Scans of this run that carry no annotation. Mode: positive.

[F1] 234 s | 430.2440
mass	rel_int (%)
216.1229	100
159.0644	25
217.1257	18
115.0398	15
123.1155	15
430.2437	11
242.1370	7
159.0284	4
84.0818	4

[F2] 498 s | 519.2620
mass	rel_int (%)
519.2626	100
363.1743	12
307.1122	9
364.1714	5
251.0482	5
308.1143	2

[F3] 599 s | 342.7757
mass	rel_int (%)
340.3577	100
88.0767	12
340.2853	3

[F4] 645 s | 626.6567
mass	rel_int (%)
623.0328	100
624.0341	56
541.0130	15
559.0175	6
542.0092	6
478.9931	5
622.0265	5
625.0399	5
540.0016	4
477.9941	4
414.9792	3
479.9936	3
476.9986	3
622.9384	3

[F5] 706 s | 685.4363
mass	rel_int (%)
685.4381	100

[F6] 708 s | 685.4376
mass	rel_int (%)
685.4362	100
496.2766	1

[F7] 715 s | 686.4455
mass	rel_int (%)
686.4525	100
683.4563	4
475.2884	4
671.1195	4
539.3532	4
671.4482	4

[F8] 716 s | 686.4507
mass	rel_int (%)
686.4514	100
670.7841	9
452.2861	8
683.4263	7
475.2918	6
481.8181	6
671.1161	5

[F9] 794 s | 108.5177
mass	rel_int (%)
99.9490	100
90.9486	82
57.9384	73
96.0106	48
97.0098	48
101.9487	43
106.0144	30
72.9394	28
88.0045	25
87.0049	22
100.9444	22

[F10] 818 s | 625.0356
mass	rel_int (%)
622.0289	100
623.0316	18
540.0061	11
477.9891	4
558.0160	4
475.9940	2

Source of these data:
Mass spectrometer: maXis
Run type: blank
Method: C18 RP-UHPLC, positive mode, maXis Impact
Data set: GFOP - Food - Plate8 normalLQ
Keywords: Global FoodOmics, GFOP, food, beverage, liquid, metabolome
